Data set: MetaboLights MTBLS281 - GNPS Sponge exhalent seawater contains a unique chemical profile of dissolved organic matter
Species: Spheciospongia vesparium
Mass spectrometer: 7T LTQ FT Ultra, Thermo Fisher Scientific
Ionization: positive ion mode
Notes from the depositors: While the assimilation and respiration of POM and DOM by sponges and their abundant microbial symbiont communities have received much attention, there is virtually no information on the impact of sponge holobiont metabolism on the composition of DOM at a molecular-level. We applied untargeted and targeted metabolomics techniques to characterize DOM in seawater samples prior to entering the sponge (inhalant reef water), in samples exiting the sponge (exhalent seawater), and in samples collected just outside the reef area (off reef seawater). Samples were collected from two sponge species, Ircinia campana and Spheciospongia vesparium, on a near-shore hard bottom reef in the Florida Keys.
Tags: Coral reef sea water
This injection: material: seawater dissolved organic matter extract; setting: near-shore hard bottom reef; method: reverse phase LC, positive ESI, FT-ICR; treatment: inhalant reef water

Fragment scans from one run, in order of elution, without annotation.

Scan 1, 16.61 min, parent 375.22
mz,intensity
192.918,3
247.080,4
251.072,3
267.145,3
277.126,3
283.162,3
295.339,4
301.273,3
303.073,3
311.351,7
313.234,3
315.170,8
328.110,3
329.137,23
330.135,4
331.156,3
339.097,19
345.206,5
347.254,5
356.367,8
357.187,100
358.135,8

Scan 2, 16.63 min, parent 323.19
mz,intensity
221.116,3
231.104,2
235.207,2
237.117,3
239.055,2
243.144,3
249.020,3
259.120,6
261.176,3
263.103,7
269.205,2
277.049,18
278.161,4
279.141,4
280.976,5
287.045,15
291.130,3
295.083,6
305.074,100
306.088,8
308.244,2

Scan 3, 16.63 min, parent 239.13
mz,intensity
179.035,100
181.119,4
193.027,3
196.931,5
203.166,3
210.998,5
221.045,43

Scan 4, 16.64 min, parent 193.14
mz,intensity
99.946,3
119.010,87
119.948,100
151.014,2
151.968,3
165.050,2
174.999,16

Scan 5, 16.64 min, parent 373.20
mz,intensity
243.149,2
246.180,6
249.106,3
267.123,4
275.305,2
291.348,3
299.259,4
309.320,5
311.279,3
313.127,7
315.168,3
319.192,3
327.079,18
328.121,7
329.084,6
331.070,2
337.146,17
341.301,5
343.253,4
354.366,9
355.110,100
356.083,8

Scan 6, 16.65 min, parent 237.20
mz,intensity
136.980,2
148.991,5
153.057,6
159.048,4
163.126,9
173.165,5
175.192,3
177.084,19
178.070,2
179.190,3
181.034,9
191.116,26
192.064,13
193.152,4
195.106,9
195.907,3
201.052,5
209.188,8
216.079,2
218.120,2
219.037,100
221.971,2

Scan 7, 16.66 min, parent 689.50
mz,intensity
362.966,7
369.343,13
398.277,6
415.077,5
439.903,7
475.126,6
562.104,8
571.127,8
589.277,5
591.129,6
625.146,14
627.101,11
635.220,9
639.315,7
643.195,10
644.420,8
645.471,12
653.077,42
661.248,13
670.666,19
671.214,100
672.185,26

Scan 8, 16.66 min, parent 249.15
mz,intensity
119.149,3
147.134,3
157.133,2
160.994,5
175.090,4
177.180,3
185.068,4
187.132,3
189.046,16
190.944,5
193.008,4
203.082,22
204.047,3
205.107,2
207.106,6
213.179,4
220.986,12
231.075,100
232.010,4

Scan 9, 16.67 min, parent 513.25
mz,intensity
195.141,3
315.231,4
367.251,4
385.205,11
386.140,6
405.352,4
413.449,3
449.008,9
451.173,4
453.230,6
454.995,3
459.069,5
467.111,15
468.195,5
469.282,17
477.184,22
478.219,3
484.355,4
485.061,4
494.394,12
495.197,100
496.189,14

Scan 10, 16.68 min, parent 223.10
mz,intensity
84.967,6
135.020,3
139.009,24
147.007,3
148.934,75
151.084,3
159.021,3
163.019,14
165.102,5
177.042,16
178.102,2
179.126,4
181.073,10
182.092,2
187.068,7
191.046,3
195.157,6
204.128,8
204.963,100
206.039,3
223.100,19

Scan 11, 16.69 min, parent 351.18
mz,intensity
181.092,2
215.132,3
219.149,3
245.137,2
249.180,3
257.192,2
262.797,3
269.130,3
277.095,3
287.179,6
289.122,4
291.064,7
297.204,3
305.068,17
306.199,4
307.049,2
315.177,12
319.069,4
323.149,3
332.268,12
333.072,100
334.123,10

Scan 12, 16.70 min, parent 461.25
mz,intensity
329.059,2
333.176,5
349.181,3
353.156,2
371.297,4
373.310,3
379.172,7
397.245,6
399.385,4
401.255,6
407.074,6
415.194,11
416.257,10
417.178,8
423.961,5
425.043,21
426.126,5
428.970,3
433.203,3
442.382,11
443.133,100
444.150,10
